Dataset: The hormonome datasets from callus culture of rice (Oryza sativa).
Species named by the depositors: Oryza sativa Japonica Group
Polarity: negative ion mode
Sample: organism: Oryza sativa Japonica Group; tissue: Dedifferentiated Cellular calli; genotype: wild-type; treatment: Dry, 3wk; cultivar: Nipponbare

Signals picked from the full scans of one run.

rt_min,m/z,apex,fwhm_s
8.68,137.024,1.1e5,8
8.74,347.100,3.9e4,5
8.74,349.151,8.6e5,10
8.75,347.136,3.0e5,6
8.78,347.207,6.8e4,30
8.81,349.187,1.8e7,5
8.83,347.089,3.3e5,6
8.91,347.172,1.3e6,11
9.00,347.056,2.9e3,5
9.01,349.105,1.8e4,5
9.02,347.099,1.3e4,10
9.03,349.187,3.0e6,6
9.03,349.141,4.5e5,5
9.04,349.163,1.1e6,5
9.05,347.155,2.1e4,29
9.06,349.151,5.8e5,6
9.07,349.223,8.1e4,7
9.13,347.055,2.4e3,4
9.18,347.227,3.3e3,3
9.20,347.081,8.9e3,8
9.20,349.097,1.0e5,10
9.21,347.190,2.8e4,6
9.32,347.144,1.8e4,5
9.37,349.133,3.9e4,10
9.37,349.105,1.6e4,11
9.39,347.126,9.5e5,6
9.40,349.178,2.2e4,12
9.41,347.172,8.6e5,8
9.42,347.135,2.6e5,8
9.45,347.100,9.7e3,8
9.45,349.187,4.3e5,6
9.52,179.014,9.9e3,3
9.53,174.078,1.3e3,4
9.57,179.083,6.7e3,9
9.58,174.049,1.3e3,5
9.64,179.088,1.1e4,7
9.69,174.049,1.4e3,9
9.70,179.119,3.1e4,6
9.71,179.091,4.1e3,6
9.72,174.056,7.6e3,10
9.75,174.078,1.4e3,7
9.80,179.002,2.4e3,7
9.82,174.085,2.2e5,25
9.84,179.014,9.0e3,53
9.89,174.122,4.5e3,7
9.92,174.096,1.3e3,8
9.92,178.999,5.0e3,37
9.99,174.078,1.1e3,3
10.04,178.978,7.5e3,34
10.05,179.119,1.5e3,5
10.09,174.102,1.7e3,6
10.10,179.048,1.5e5,7
10.12,174.049,1.6e3,14
10.19,179.002,1.3e5,7
10.20,174.068,5.4e3,8
10.22,178.994,3.6e3,51
10.23,179.010,7.4e3,119
10.27,179.119,7.7e4,6
10.29,174.096,2.5e3,11
10.31,179.035,1.7e5,9
10.33,174.020,2.2e3,62
10.33,179.048,2.0e3,3
10.38,174.122,4.3e3,7
10.42,179.056,7.3e3,119
10.43,179.072,3.9e4,11
10.43,179.108,6.1e3,9
10.55,174.028,1.1e3,9
10.55,179.079,1.8e3,3
10.60,179.088,3.6e5,8
10.64,174.085,3.0e5,8
10.65,179.096,1.2e3,2
10.71,174.056,6.1e4,9
10.80,179.119,2.7e3,5
10.81,174.078,3.1e3,6
10.86,174.092,1.0e3,7
10.88,179.119,1.3e3,6
10.89,174.049,1.7e3,24
10.95,179.002,1.0e3,5
10.96,179.081,2.3e3,8
11.00,179.071,4.2e5,9
11.03,174.122,1.7e4,6
11.08,179.014,7.9e3,30
11.08,179.119,2.3e3,6
11.16,174.078,1.5e4,8
11.21,179.071,3.9e5,8
11.24,179.039,1.3e3,2
11.25,178.999,4.3e3,72
11.25,179.063,1.6e3,2
11.26,179.082,3.1e3,2
11.27,179.119,1.5e3,9
11.29,179.083,2.2e3,13
11.30,174.122,1.6e4,12
11.37,179.035,6.4e5,8
11.40,179.045,3.1e3,4
11.54,263.112,2.7e5,5
11.58,269.088,1.1e4,6
11.58,269.061,1.4e3,5
11.59,269.049,1.7e3,6
11.59,269.079,1.5e3,2
11.59,263.050,1.1e3,3
11.60,263.129,6.2e3,9
11.62,263.056,2.8e3,4
11.66,269.159,2.2e3,11
11.67,263.041,1.5e3,7
11.68,263.124,2.8e3,4
11.69,263.069,1.1e4,8
11.72,263.057,4.1e3,10
11.73,269.115,6.8e3,13
11.77,263.041,1.4e3,3
11.82,263.150,3.9e5,8
11.82,269.249,1.6e3,8
11.83,269.060,2.0e3,6
11.85,269.045,1.3e3,4
11.94,269.150,1.3e4,7
11.96,263.165,1.1e3,2
11.98,269.088,4.7e3,7
11.98,263.124,4.7e3,7
12.01,263.177,1.8e3,6
12.02,263.041,1.4e3,4
12.02,263.165,1.1e3,4
12.02,269.140,1.6e6,6
12.08,269.067,4.1e4,6
12.09,263.056,3.7e3,18
12.11,269.094,2.0e4,5
12.14,269.151,5.6e3,5
12.14,263.129,1.6e5,6
12.16,263.140,2.4e4,6
12.17,269.195,3.4e3,4
12.17,269.249,1.2e3,3
12.18,263.093,2.4e4,19
12.19,269.103,1.9e5,9
12.20,263.077,2.1e4,8
12.24,269.151,4.8e3,2
12.30,263.162,5.3e4,8
12.32,263.150,1.1e7,6
12.36,263.113,1.1e4,3
12.39,269.093,9.5e4,6
12.43,269.159,6.3e3,6
12.43,269.045,3.3e3,8
12.45,262.976,2.7e3,6
12.45,269.060,2.0e3,15
12.46,269.249,1.3e3,3
12.50,269.103,8.7e4,11
12.51,269.150,7.0e4,6
12.52,263.140,4.1e3,5
12.54,263.041,2.6e3,8
12.59,263.092,3.0e4,16
12.59,269.087,2.7e4,6
12.63,269.068,4.0e3,18
12.63,263.165,1.3e3,4
12.65,269.140,5.4e5,6
12.67,263.069,4.0e4,5
12.68,269.060,1.9e3,9
12.69,263.031,2.5e3,10
12.70,269.159,4.1e3,9
12.71,263.041,2.0e3,2
12.71,263.177,1.2e3,2
12.78,269.151,9.0e3,16
12.79,263.150,2.5e5,6
12.83,269.249,1.0e3,3
12.86,263.096,7.0e4,6
12.86,263.129,2.7e4,6
12.90,263.177,6.8e3,5
12.91,269.176,7.1e4,5
12.92,269.060,3.1e4,5
12.95,263.077,2.1e4,16
12.97,269.159,5.3e3,8
12.99,263.150,2.0e5,5
13.00,269.140,9.9e5,6
13.05,263.086,4.3e3,6
13.06,269.166,5.8e5,5
13.09,269.182,3.3e3,3
13.09,269.248,1.3e3,3
13.11,262.976,1.2e3,4
13.11,269.176,1.0e5,8
13.14,263.129,1.6e5,7
13.15,263.150,8.3e4,6
13.18,263.165,1.1e3,3
13.19,262.976,1.4e3,5
13.20,263.177,1.9e3,16
13.20,269.151,6.0e3,6
13.20,269.155,2.7e3,6
13.22,269.060,1.2e3,5
13.25,263.165,1.6e3,5
13.27,268.999,3.8e4,6
13.29,269.083,2.1e3,5
13.31,269.151,5.3e3,6
13.35,269.068,1.2e4,7
13.36,269.123,7.6e4,7
13.37,269.115,1.1e4,12
13.39,269.006,1.3e3,3
13.41,263.069,6.4e3,6
13.42,263.177,1.3e3,3
13.43,269.103,1.5e5,8
13.43,263.085,6.4e3,6
13.44,263.077,3.5e4,8
13.46,269.249,1.3e3,4
13.48,269.006,1.4e3,5
13.51,268.999,1.4e4,8
13.51,269.167,2.1e3,3
